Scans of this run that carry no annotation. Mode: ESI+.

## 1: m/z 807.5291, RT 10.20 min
strong (>30%): 807.5255
medium (5-30%): 497.3086 569.3239 625.3931 681.4527 803.5424 789.5099 329.1200 680.4424 805.5054

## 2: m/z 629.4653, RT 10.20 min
strong (>30%): 629.4602
medium (5-30%): 626.8434 626.3554 362.9241 627.4529
weak (<5%): 599.8817 345.1335 430.9093 330.2593 614.4027

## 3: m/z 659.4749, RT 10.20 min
strong (>30%): 659.4681
medium (5-30%): 320.8579 657.4506 252.8745 388.8709 524.8263 536.7437 226.9511 627.4760 158.9646

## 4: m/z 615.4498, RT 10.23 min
strong (>30%): 615.4413
medium (5-30%): 613.4249 216.1403 357.2066 582.5649 226.9453 240.2381 484.7045
weak (<5%): 147.0771 481.3363

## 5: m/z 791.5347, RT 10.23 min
strong (>30%): 791.5267
medium (5-30%): 497.3064 535.2896 494.5657 789.4973 491.2603 184.8982 726.5701 313.2765 174.1170

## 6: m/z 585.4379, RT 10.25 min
strong (>30%): 585.4342
medium (5-30%): 582.4021
weak (<5%): 226.9517 158.9644 583.4033 287.1479 555.3604 568.7891 554.3568 349.2459

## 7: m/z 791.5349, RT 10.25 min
strong (>30%): 791.5281
medium (5-30%): 535.2888 317.2034 226.9498 239.2366 497.3099 491.2632 466.5363 204.0968 362.9200

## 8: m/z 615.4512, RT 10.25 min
strong (>30%): 615.4444
medium (5-30%): 613.4391 146.1180 511.4476 118.0003 612.3417 265.9576
weak (<5%): 158.9694 312.2633 346.7953

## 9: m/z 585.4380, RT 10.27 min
strong (>30%): 585.4342
medium (5-30%): 582.3892
weak (<5%): 583.3994 287.1522 379.9298 226.9519 333.2178 294.9467 543.7252 330.9727

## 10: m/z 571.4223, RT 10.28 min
strong (>30%): 571.4206
medium (5-30%): 495.2989 569.3998 254.0143 306.3206 433.8732 475.3572 569.3430 515.4265 476.3905

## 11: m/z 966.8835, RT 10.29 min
strong (>30%): 494.5659 495.2997 495.5698
medium (5-30%): 496.3047 496.5746 966.8919 493.5806
weak (<5%): 492.5446 497.3003 497.5793

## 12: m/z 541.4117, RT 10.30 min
strong (>30%): 541.4075
medium (5-30%): 520.4999 238.2661 497.3086 310.3082 147.1260
weak (<5%): 250.2473 320.8584 447.8938 133.0871

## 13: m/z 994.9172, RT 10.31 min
strong (>30%): 522.5970 523.6016
medium (5-30%): 994.9025 524.6092 226.9530 158.9663
weak (<5%): 520.5857 846.8151 922.4101 227.2085

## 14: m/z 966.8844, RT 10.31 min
strong (>30%): 494.5658 495.5703
medium (5-30%): 966.8813 495.3027 496.5714 226.9533 496.3066 498.5900 374.1655 498.9101

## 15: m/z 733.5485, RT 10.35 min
strong (>30%): 733.5430
medium (5-30%): 226.9542 205.1419 730.5185 213.0823 254.8645 400.2487 730.7573 367.0993 290.2142

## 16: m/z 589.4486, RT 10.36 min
strong (>30%): 589.4418
medium (5-30%): 451.3767 587.4254 184.8898 514.7573 221.1172 250.1430 249.1555 306.8952 507.1227

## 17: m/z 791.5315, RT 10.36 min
strong (>30%): 451.3749 791.5216
medium (5-30%): 452.3801 789.5225 453.3777 360.3208 320.8675 226.9495 362.9340 660.8004

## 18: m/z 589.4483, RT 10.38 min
strong (>30%): 589.4433
medium (5-30%): 587.4177 335.2143 235.1274 333.2032 547.3231 444.8617
weak (<5%): 544.4353 312.2674 565.1459

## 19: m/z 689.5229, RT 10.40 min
strong (>30%): 689.5168
medium (5-30%): 686.4459 685.4357 687.4691 226.9930 187.0397
weak (<5%): 430.9316 592.4633 400.7999 399.1798

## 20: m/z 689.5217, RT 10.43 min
strong (>30%): 689.5175
medium (5-30%): 686.4445 685.4378 226.9526 687.4310 465.2103 313.2005 435.9031 617.8820 687.4656

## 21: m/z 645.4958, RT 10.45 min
strong (>30%): 645.4910
medium (5-30%): 642.4365 226.9503
weak (<5%): 643.4559 643.9617 642.9117 260.8988 442.8539 573.3979 371.1598

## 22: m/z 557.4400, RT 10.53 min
strong (>30%): 557.4363
medium (5-30%): 554.3695 226.9529 555.3864 356.2136 354.7950 520.2762 554.8772 347.2069 516.5029

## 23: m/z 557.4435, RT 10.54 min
strong (>30%): 557.4382
medium (5-30%): 555.3856
weak (<5%): 554.4017 420.8847 352.7956 275.2191 554.8705 276.1544 554.5830 173.0787

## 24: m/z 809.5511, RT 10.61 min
strong (>30%): 809.5429
medium (5-30%): 226.9496 497.3092 721.4531 791.5234 146.1184 807.5460 430.9044 523.6056 301.0945

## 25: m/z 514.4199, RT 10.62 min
strong (>30%): 514.4197
medium (5-30%): 511.3537 243.9390 427.3228 453.7783 512.4214 238.9024 184.8871 242.9316 362.9435

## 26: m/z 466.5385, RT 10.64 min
strong (>30%): 466.5352
weak (<5%): 242.2824 158.9637 270.3097 359.2181 111.1204 198.0100 228.9533 464.4795 332.8327

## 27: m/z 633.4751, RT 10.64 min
strong (>30%): 633.4713 430.9146 362.9257
medium (5-30%): 226.9521 158.9619 507.3204 294.9363 377.2399 225.1131 260.1187

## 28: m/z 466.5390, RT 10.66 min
strong (>30%): 466.5367
weak (<5%): 226.9541 242.2867 243.2878 362.9310 429.1148 464.5320 437.3463 439.0795 270.3220

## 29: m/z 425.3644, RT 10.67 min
strong (>30%): 425.3628
medium (5-30%): 343.1920 288.9210 384.3868 354.6836 266.8712 298.3062 158.9599 226.9501 365.2376

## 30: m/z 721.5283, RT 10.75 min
strong (>30%): 721.5190
medium (5-30%): 635.4534 718.8107 685.4362 158.9644 164.9215 447.8720 375.2360 656.7617 719.8077

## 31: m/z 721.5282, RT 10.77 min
strong (>30%): 721.5185
medium (5-30%): 718.8155 719.8264 226.9530 635.4483 158.9608 614.4826 516.7966 685.4327 156.0747

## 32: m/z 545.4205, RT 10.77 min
strong (>30%): 545.4182
medium (5-30%): 542.5285 543.3808 184.8897 499.3813 543.4731 97.0544 181.0934 158.0202 408.9849

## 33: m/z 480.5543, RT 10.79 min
strong (>30%): 480.5505
weak (<5%): 478.3432 256.2939 441.2953 441.3344 478.5321 257.3082 472.1300 421.7377 444.8032

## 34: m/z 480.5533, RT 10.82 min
strong (>30%): 480.5512
weak (<5%): 478.7865 142.1614 322.8682 446.7985 256.3009 444.0429 124.0764 303.9976 321.1895

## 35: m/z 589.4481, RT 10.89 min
strong (>30%): 589.4454
medium (5-30%): 587.4226 587.4926 456.8374 320.8617
weak (<5%): 388.8581 457.8430 337.7494 430.9029 226.9465

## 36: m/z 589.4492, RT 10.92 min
strong (>30%): 589.4436
medium (5-30%): 587.4542 226.9513 164.9264 456.8389 320.8618 210.9231 587.4099 586.5052 408.7585

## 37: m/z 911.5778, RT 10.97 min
strong (>30%): 911.5713
medium (5-30%): 494.5651 495.5745 226.9524 658.3472 158.9635 347.0888 566.9054 430.9124 657.3455

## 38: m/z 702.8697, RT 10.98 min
strong (>30%): 430.9125 226.9519
medium (5-30%): 498.9036 158.9648 362.9280 566.8909 591.4106 699.5098 514.7035 431.0625

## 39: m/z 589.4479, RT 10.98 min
strong (>30%): 589.4446
medium (5-30%): 587.4282 158.9672 534.6038 252.8877 343.1510 388.6828 184.8869 406.2802 437.7704

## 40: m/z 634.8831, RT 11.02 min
strong (>30%): 362.9253 226.9516 430.9135 158.9641
medium (5-30%): 431.9089 498.8966 227.9527 491.3994 632.5811 602.3795

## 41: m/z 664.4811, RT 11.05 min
strong (>30%): 436.2684 664.4783
medium (5-30%): 437.2666 362.9286 226.9509 661.4505 662.4662 294.9393 430.9156 456.8398

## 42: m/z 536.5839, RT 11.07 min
strong (>30%): 536.5822
medium (5-30%): 284.2943 270.3230 533.8230 266.2884 534.5670 226.9549 349.2840 284.3341 489.8298

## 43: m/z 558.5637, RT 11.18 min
strong (>30%): 558.5555
medium (5-30%): 226.9542 555.3819 216.9188 158.9654 556.5466 362.9222
weak (<5%): 214.9923 499.2558 556.4011

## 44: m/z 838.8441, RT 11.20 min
strong (>30%): 226.9524
medium (5-30%): 702.8605 158.9651 634.8660 430.9161 566.8878 567.9052 770.8399 611.4067 469.9434

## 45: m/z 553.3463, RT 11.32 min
strong (>30%): 497.2802 498.2807
medium (5-30%): 550.6286 142.9392 385.1525 441.2121 551.5029
weak (<5%): 499.2860 443.2227 550.4818

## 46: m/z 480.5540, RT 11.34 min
strong (>30%): 480.5488
medium (5-30%): 256.2989
weak (<5%): 478.2726 477.4876 165.1643 437.1912 441.2999 242.2815 402.2579 462.5032

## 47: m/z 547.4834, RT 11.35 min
strong (>30%): 547.4774
medium (5-30%): 475.2972 544.5317 545.5642 545.3615 363.1739 545.4098 503.4985 476.2984 268.3097

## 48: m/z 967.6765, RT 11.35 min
strong (>30%): 967.6672 226.9505
medium (5-30%): 438.4977 158.9637 566.8958 692.7335 471.1159 461.2766 947.2727 313.1891

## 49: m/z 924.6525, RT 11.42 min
strong (>30%): 226.9491 924.6431
medium (5-30%): 362.9216 243.9373 447.9128 921.9960 494.5645 634.8948 921.6365 689.4802

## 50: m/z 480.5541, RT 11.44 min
strong (>30%): 480.5490
weak (<5%): 254.2886 278.1753 478.5307 478.6764 402.2729 231.1361 268.2927 270.3145 276.9536

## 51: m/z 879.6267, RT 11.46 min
strong (>30%): 879.6178
medium (5-30%): 875.6617 226.9545 362.9217 585.2629 449.2206 696.2400 434.9177 523.3680 294.1298

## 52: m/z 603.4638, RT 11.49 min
strong (>30%): 603.4606
medium (5-30%): 164.9183 601.4289 226.9507 430.9159 536.8230 567.8986 158.9660 601.8899 554.3583

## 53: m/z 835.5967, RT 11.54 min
strong (>30%): 835.5877 226.9522
medium (5-30%): 566.8835 634.8650 430.9087 702.8584 362.9321 158.9644 770.8464 831.5720

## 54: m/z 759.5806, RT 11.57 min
strong (>30%): 759.5754 647.4493
medium (5-30%): 226.9549 520.5812 648.4609 244.9295 291.1972 473.3721 274.1382 579.8704

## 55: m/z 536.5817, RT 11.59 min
strong (>30%): 536.5768
weak (<5%): 534.5893 284.2959 226.9531 142.9373 533.8397 336.9266 534.3269 285.2946 471.7933

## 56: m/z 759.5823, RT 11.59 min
strong (>30%): 759.5741 226.9572
medium (5-30%): 647.4493 757.5552 648.4547 535.3231 420.8818 536.3030 158.9628 647.2228

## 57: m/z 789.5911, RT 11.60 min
strong (>30%): 789.5883
medium (5-30%): 226.9517 515.8961 787.6015 158.9606 498.8982 403.2448 651.8668 672.9169 650.4371

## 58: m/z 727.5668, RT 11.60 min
strong (>30%): 727.5615 685.4341 473.3345
medium (5-30%): 686.4404 687.4489 474.3386 725.5515 320.8629 495.5675 723.5429

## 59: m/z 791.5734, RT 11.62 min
strong (>30%): 791.5627 789.5842
medium (5-30%): 226.9521 362.9247
weak (<5%): 242.9213 261.0755 430.9117 727.5627 158.9705 789.3951

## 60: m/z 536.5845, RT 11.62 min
strong (>30%): 284.2966 520.5844 533.3727
medium (5-30%): 227.0277 158.1573 492.5434 284.3325 256.2861 226.9625 534.3386

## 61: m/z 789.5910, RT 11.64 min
strong (>30%): 789.5827
medium (5-30%): 226.9541 158.9632 183.0750 583.8753 488.8770 787.5721 263.1218 786.6207 100.0873

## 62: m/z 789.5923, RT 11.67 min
strong (>30%): 226.9491 494.5743 787.5740 243.9402 430.9197 787.6538 192.1110 617.4047 566.9199 158.9645

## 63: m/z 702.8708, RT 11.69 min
strong (>30%): 430.9145 226.9513
medium (5-30%): 362.9232 158.9630 566.8854 498.9041 700.6360 227.9522 699.4760 700.5841

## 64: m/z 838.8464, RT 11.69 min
strong (>30%): 226.9507
medium (5-30%): 430.9137 158.9630 566.8842 702.8549 836.5977 835.5925 634.8771 585.4449 703.8770

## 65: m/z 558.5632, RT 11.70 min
strong (>30%): 558.5571
medium (5-30%): 218.9999 555.4768 420.8768 555.8381 326.8746 224.1310 288.1963 294.9389 555.5659

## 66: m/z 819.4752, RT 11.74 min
strong (>30%): 819.4656 591.2592 559.2293 531.2357 592.2588
medium (5-30%): 817.5928 430.9182 226.9540 532.2348 515.2448

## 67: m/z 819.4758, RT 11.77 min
strong (>30%): 819.4678
medium (5-30%): 591.2566 226.9511 559.2314 593.2650 531.2363 816.6099 815.6425 494.5604 158.9627

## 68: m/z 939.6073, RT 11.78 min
strong (>30%): 226.9514 158.9607 939.6111
medium (5-30%): 634.8713 635.9030 430.9150 362.9247 45.9968 459.0821 566.8884

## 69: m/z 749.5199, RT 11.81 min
strong (>30%): 749.5142 746.8431 747.5736 747.8434 226.9525
medium (5-30%): 709.3795 494.5652 710.3867 495.2882 711.3774

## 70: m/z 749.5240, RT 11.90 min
strong (>30%): 495.2896
medium (5-30%): 496.2941 747.5806 709.3812 746.8409 311.2532 494.5621 747.8543 745.5656 711.3697

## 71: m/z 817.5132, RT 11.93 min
strong (>30%): 749.5162 750.5197
medium (5-30%): 751.5235 495.2915 496.2962 771.5027 815.5931 226.9470 535.2783 749.6096

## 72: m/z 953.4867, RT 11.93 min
strong (>30%): 749.5197 750.5183
medium (5-30%): 908.4714 907.4755 226.9545 949.6651 751.5316 771.5083 951.7287 495.2927

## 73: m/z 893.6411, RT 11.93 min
strong (>30%): 893.6289
medium (5-30%): 226.9520 889.6359 890.6595 405.2655 509.2987 194.1249 76.0888 158.9670 430.9107

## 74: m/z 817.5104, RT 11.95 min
strong (>30%): 749.5182 750.5226
medium (5-30%): 751.5244 495.2907 815.6013 815.5096 815.6369 226.9500 496.2951 815.6241

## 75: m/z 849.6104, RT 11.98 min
strong (>30%): 849.6036
medium (5-30%): 226.9526 847.6446 846.6248 430.9181 845.6138 362.9265 371.2442 494.5551 846.7170

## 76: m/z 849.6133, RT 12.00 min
strong (>30%): 849.6039
medium (5-30%): 226.9529 846.6108 847.6417 845.6105 566.8845 362.9258 770.8585 227.9632 787.8412

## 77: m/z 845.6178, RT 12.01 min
strong (>30%): 843.6903 845.6132 843.5989 842.6939 841.6780 226.9574 585.4523 785.5857
medium (5-30%): 258.2500 523.6178

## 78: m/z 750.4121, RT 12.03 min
strong (>30%): 709.3791 710.3836 711.3798
medium (5-30%): 712.3825 713.3788 693.3452 495.2909 746.8561
weak (<5%): 750.4210 694.3542

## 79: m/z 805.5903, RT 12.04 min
strong (>30%): 805.5792
medium (5-30%): 566.8873 430.9081 498.8985 146.1168 158.9653 362.9258 445.2810 665.4510 226.9527

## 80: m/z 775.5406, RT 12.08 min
strong (>30%): 775.5309
medium (5-30%): 497.3060 519.2908
weak (<5%): 498.3121 773.3489 313.2739 520.2937 243.0794 473.0805 226.9517

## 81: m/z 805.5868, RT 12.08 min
strong (>30%): 805.5773
medium (5-30%): 226.9514 430.9145 362.9231 146.1166 803.8113 566.8909 279.1521 498.8884 801.5706

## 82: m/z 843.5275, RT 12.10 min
strong (>30%): 775.5319 776.5322 841.6871
medium (5-30%): 226.9514 777.5329 497.3093 797.5117 279.0847 841.6119 843.5348

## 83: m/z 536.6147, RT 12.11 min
strong (>30%): 536.6113
medium (5-30%): 284.2986 285.3049 513.8586 466.1753 492.5453 465.1917 224.2475 161.1299 227.2139

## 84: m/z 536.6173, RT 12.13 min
strong (>30%): 536.6124
medium (5-30%): 534.4863 534.5455 535.0447 318.7963 309.3344 284.2976 493.0858 390.9350 530.3499

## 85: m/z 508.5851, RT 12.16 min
strong (>30%): 508.5809
medium (5-30%): 506.3492
weak (<5%): 226.9530 506.5604 257.3108 506.7416 256.2982 271.3207 371.1921 474.8271

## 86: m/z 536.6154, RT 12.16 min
strong (>30%): 536.6105
medium (5-30%): 284.3285 534.4843 533.3310 534.5858 534.5558 534.5770 270.3108 482.5177 453.8178

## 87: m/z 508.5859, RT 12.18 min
strong (>30%): 508.5815
medium (5-30%): 506.5646 506.5399
weak (<5%): 270.2741 226.9516 471.0961 505.5405 294.9428 411.9156 267.1926

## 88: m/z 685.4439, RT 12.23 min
strong (>30%): 685.4390

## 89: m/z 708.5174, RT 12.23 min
strong (>30%): 495.2689 663.4556 708.5128 551.3296 664.4603 552.3321 439.2025 496.2693
medium (5-30%): 607.3922 440.2115

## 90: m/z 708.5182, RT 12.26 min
strong (>30%): 708.5087 663.4529 495.2633 664.4551
medium (5-30%): 551.3275 496.2699 607.3909 439.2016 608.3893 665.4571

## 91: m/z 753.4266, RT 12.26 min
strong (>30%): 685.4327 709.3793 711.3769 686.4391
medium (5-30%): 710.3828 712.3830 753.4280 687.4415 713.3847 749.5189

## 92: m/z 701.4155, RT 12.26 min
strong (>30%): 701.4141 226.9513 430.9124 362.9252
medium (5-30%): 158.9646 634.8718 685.4470 566.8826 498.9062 685.5458

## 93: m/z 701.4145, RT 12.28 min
strong (>30%): 226.9515 701.4070 430.9141 362.9280 158.9640
medium (5-30%): 566.8912 498.8997 634.8607 345.1516 632.4458

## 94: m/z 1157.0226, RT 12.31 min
strong (>30%): 494.5664
medium (5-30%): 495.5684 496.5782 226.9519 498.9005 90.9799 158.9632 490.5383
weak (<5%): 901.7858 1157.0176

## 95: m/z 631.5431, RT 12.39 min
strong (>30%): 631.5383 226.9525 629.3735 362.9245 158.9635 430.9135
medium (5-30%): 282.2792 294.9370 629.4492 498.8932

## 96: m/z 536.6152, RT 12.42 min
strong (>30%): 536.6113
medium (5-30%): 533.3152 492.5516 268.3032 533.8729 365.9752 307.1846 254.2773 334.7851 493.5489

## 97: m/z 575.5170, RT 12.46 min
strong (>30%): 575.5128
weak (<5%): 530.5286 573.3995 507.4285 532.5323 284.3058 320.8585 480.5151 517.3491 372.2393

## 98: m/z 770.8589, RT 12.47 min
strong (>30%): 226.9506 498.8991 430.9112
medium (5-30%): 634.8757 566.8879 227.9567 158.9627 362.9264 567.8790 507.1685

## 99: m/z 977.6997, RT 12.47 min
strong (>30%): 494.5669 977.6884 467.5402 495.5689 226.9530 466.5347
medium (5-30%): 430.9120 770.8494 496.5607 974.6983

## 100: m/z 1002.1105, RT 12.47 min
strong (>30%): 494.5677 522.5986 523.6000 495.5662 226.9520
medium (5-30%): 496.5770 467.5313 430.9084 155.1263 702.8592

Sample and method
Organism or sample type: Cyanobacteria
Mass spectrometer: maXis
Preparation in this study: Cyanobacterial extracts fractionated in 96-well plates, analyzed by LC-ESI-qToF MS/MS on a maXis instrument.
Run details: method: LC-ESI-qToF MS/MS, maXis
Dataset: Cyanobacteria
